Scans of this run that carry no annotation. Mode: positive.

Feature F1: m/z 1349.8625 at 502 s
strong (>30%): 477.4050
medium (5-30%): 201.1229 228.1343 258.1085 366.3731 372.1514 428.2503 478.4089 485.2351 571.3081 590.4882 659.5105 668.3247 1047.7075

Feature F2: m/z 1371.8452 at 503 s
strong (>30%): 1371.8450
weak (<5%): 132.1306 174.0820 174.9175 331.8932 524.7336 775.7455 821.2560 871.5128 1084.0377 1139.3889 1354.8214

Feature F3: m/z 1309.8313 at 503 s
strong (>30%): 215.1391 437.3736 794.5633
medium (5-30%): 214.1184 228.1342 258.1084 342.1772 371.1925 441.2455 467.2247 472.2405 505.4365 584.3041 1021.6891

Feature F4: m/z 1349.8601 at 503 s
strong (>30%): 477.4050
medium (5-30%): 201.1232 228.1341 258.1082 366.3730 371.1927 372.1511 428.2508 485.2351 571.3091 590.4896 659.5097 668.3245 685.3523

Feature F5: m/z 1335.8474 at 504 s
strong (>30%): 215.1389 228.1342 463.3890 820.5787
medium (5-30%): 240.0977 258.1082 342.1771 371.1923 441.2453 467.2246 472.2398 585.3241 803.5526 1047.7045

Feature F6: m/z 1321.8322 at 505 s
strong (>30%): 258.1081 449.3733 614.4530 631.4785
medium (5-30%): 201.1231 228.1340 296.1965 371.1917 372.1508 468.2090 485.2353 562.4561 668.3231 1019.6746

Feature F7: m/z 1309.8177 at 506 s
strong (>30%): 228.1340 449.3737 614.4531 631.4795
medium (5-30%): 246.0907 315.1658 360.1335 473.2178 562.4589 604.4677 656.3062 744.5643 794.5624 1007.6532

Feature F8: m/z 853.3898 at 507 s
strong (>30%): 413.0664 459.0721
medium (5-30%): 414.0702 441.0611 460.0735 853.3915

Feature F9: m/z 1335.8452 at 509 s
strong (>30%): 215.1391 228.1339 258.1082 463.3891 820.5784
medium (5-30%): 342.1773 349.3464 359.1560 441.2450 467.2240 472.2413 567.2764 585.3222 1047.7031

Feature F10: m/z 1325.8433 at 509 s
strong (>30%): 262.1185 449.3735 631.4792
medium (5-30%): 201.1233 228.1340 315.1659 375.2027 376.1614 428.2502 489.2452 562.4581 614.4525 672.3352 1023.6848

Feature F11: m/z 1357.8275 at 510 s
strong (>30%): 1357.8290
medium (5-30%): 200.1391 262.1181 463.3875 640.6815 824.5864 825.5882 860.9623 901.1479 1025.0953 1340.7994
weak (<5%): 377.1647 378.2084 480.3836

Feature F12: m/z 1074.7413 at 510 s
strong (>30%): 201.1232 310.2124 340.3209 368.3158 397.2443 437.3373 455.3475 465.3691 550.4210 578.4522
medium (5-30%): 173.1284 314.2076 396.3476 451.3524

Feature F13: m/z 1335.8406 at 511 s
strong (>30%): 258.1086 372.1515 463.3893 645.4940
medium (5-30%): 228.1345 349.3458 371.1927 475.3886 485.2354 628.4689 668.3228 820.5788 1033.6853 1335.8307

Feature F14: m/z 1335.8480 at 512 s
strong (>30%): 258.1083 372.1512 463.3891 628.4680 645.4946
medium (5-30%): 228.1341 349.3462 371.1925 428.2495 485.2354 576.4725 668.3251 685.3508 1033.6892

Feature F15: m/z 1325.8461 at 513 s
strong (>30%): 262.1184 449.3738
medium (5-30%): 201.1233 215.1393 228.1341 315.1662 375.2018 376.1617 489.2448 562.4568 614.4529 631.4791 809.5850 1023.6860

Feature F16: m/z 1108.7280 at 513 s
strong (>30%): 382.3313 431.2292 451.3530 469.3638 564.4373
medium (5-30%): 120.0807 173.1283 201.1229 231.1127 330.1808 348.1916 354.3361 449.2407 565.4407

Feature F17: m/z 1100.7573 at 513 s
strong (>30%): 201.1231 394.3308 397.2449 463.3528 481.3637 576.4371
medium (5-30%): 173.1285 215.1386 310.2115 314.2071 366.3366 415.2550 510.3265 548.4396

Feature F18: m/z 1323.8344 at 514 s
strong (>30%): 246.0907 463.3892 628.4684 645.4938
medium (5-30%): 201.1230 228.1338 296.1969 315.1655 360.1330 473.2167 543.2232 576.4722 808.5788 1021.6708

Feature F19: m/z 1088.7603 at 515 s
strong (>30%): 201.1232 310.2122 368.3523 396.3471 397.2445 465.3685 483.3792 578.4523
medium (5-30%): 173.1283 215.1390 314.2070 415.2552 451.3530 510.3284

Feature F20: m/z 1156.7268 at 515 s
strong (>30%): 120.0806 416.3154 431.2286 485.3373 503.3478 598.4214
medium (5-30%): 173.1282 201.1230 231.1126 249.1230 344.1967 348.1917 388.3209 570.4266

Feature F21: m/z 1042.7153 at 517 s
strong (>30%): 437.3370 639.3862 657.3967
medium (5-30%): 215.1388 310.2122 340.3205 397.2439 522.4258 526.3017 544.3121 550.4217 629.4011 658.4000 675.4067

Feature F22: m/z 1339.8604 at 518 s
strong (>30%): 262.1184 463.3890 645.4944
medium (5-30%): 201.1230 228.1340 315.1664 349.3466 376.1613 428.2498 489.2448 576.4742 628.4681 758.5795 1037.6987

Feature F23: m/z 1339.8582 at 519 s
strong (>30%): 262.1184 463.3891 628.4678 645.4943
medium (5-30%): 201.1232 228.1342 315.1660 376.1616 428.2486 489.2446 576.4736 672.3368 758.5768 1037.7007

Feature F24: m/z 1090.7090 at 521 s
strong (>30%): 451.3528 673.3703 691.3813 1090.7129
medium (5-30%): 120.0805 201.1233 330.1816 344.1966 413.2180 465.3684 466.3711 526.3012 536.4413 564.4362

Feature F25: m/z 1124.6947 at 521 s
strong (>30%): 120.0807 344.1965 485.3372 673.3703 691.3813
medium (5-30%): 330.1809 348.1914 413.2181 431.2291 526.3020 544.3137 570.4275 598.4214 663.3869

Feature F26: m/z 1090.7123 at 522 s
strong (>30%): 344.1969 673.3708 691.3812 1090.7119
medium (5-30%): 120.0806 330.1804 413.2185 431.2284 451.3527 465.3682 526.3013 536.4418 564.4359 578.2979

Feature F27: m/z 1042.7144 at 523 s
strong (>30%): 625.3708 643.3811
medium (5-30%): 201.1230 296.1961 310.2121 397.2441 451.3530 461.2761 512.2863 526.3018 544.3115 564.4360 657.3981 661.3926

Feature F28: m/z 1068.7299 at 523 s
strong (>30%): 463.3531 526.3016 639.3860 657.3975
medium (5-30%): 296.1971 310.2121 366.3369 379.2337 397.2440 544.3120 548.4413 576.4354 640.3869 675.4052

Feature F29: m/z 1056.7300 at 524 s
strong (>30%): 451.3523 639.3860 657.3967
medium (5-30%): 310.2120 354.3361 379.2337 397.2440 437.3372 526.3004 536.4421 544.3124 564.4349 653.4004 671.4116

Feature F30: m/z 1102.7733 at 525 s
strong (>30%): 396.3470 397.2444 465.3687 483.3791 578.4525
medium (5-30%): 173.1284 201.1232 215.1390 310.2121 314.2073 368.3523 379.2339 415.2546 550.4576

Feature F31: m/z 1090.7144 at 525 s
strong (>30%): 330.1810 465.3682 659.3547 677.3653
medium (5-30%): 120.0807 348.1920 368.3519 413.2182 431.2287 512.2861 530.2965 550.4581 678.3683 695.3754

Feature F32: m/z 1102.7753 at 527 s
strong (>30%): 201.1231 396.3471 397.2445 465.3685 483.3790 578.4517 657.3963
medium (5-30%): 215.1393 310.2121 314.2063 368.3524 550.4556 596.4615 658.3990

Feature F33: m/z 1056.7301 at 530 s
strong (>30%): 465.3687 625.3707 643.3813
medium (5-30%): 201.1233 296.1968 368.3524 397.2444 512.2864 550.4571 578.4529 639.3861 644.3847 657.3969 661.3917

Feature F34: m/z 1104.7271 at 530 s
strong (>30%): 344.1967 465.3684 673.3708 691.3812
medium (5-30%): 120.0808 330.1809 368.3521 413.2183 431.2287 526.3021 550.4573 560.2858 645.3765 677.3655

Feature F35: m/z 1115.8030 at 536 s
strong (>30%): 639.3858 657.3965
medium (5-30%): 310.2121 368.3518 379.2337 397.2441 465.3682 526.3016 544.3124 550.4578 578.4516 629.4022 658.3985 675.4066

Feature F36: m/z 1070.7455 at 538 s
strong (>30%): 465.3686 639.3862 657.3967
medium (5-30%): 215.1390 310.2123 368.3521 379.2337 397.2442 526.3018 544.3123 550.4573 578.4523 658.4000 675.4072

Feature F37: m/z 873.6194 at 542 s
strong (>30%): 441.2970 455.3130
medium (5-30%): 315.1565 442.3008 456.3159
weak (<5%): 862.4448

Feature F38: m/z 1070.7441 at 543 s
strong (>30%): 465.3687 639.3864 657.3972
medium (5-30%): 310.2121 379.2346 397.2442 461.2752 526.3027 544.3118 550.4566 578.4521 643.3807 658.3967 675.4080

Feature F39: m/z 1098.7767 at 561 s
strong (>30%): 493.4005 639.3862 657.3965
medium (5-30%): 197.1283 310.2121 379.2344 396.3836 526.3032 544.3118 606.4822 643.3788 671.4116 675.4054 1098.7645

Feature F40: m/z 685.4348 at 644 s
strong (>30%): 685.4341
medium (5-30%): 123.0416
weak (<5%): 137.0570 181.0830 193.0830 195.0990 197.0777 209.0780 223.0938 226.9509 237.1092 253.1038 253.1404 267.1198

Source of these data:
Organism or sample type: Streptomyces sp.
Mass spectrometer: Q Exactive
Time: 14 days
Medium: ISP-2 agar
Method: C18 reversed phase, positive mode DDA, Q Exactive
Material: culture extract
Extract: methanol
Dataset: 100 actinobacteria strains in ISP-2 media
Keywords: Streptomyces, Natural Products, Actinobacteria
Repository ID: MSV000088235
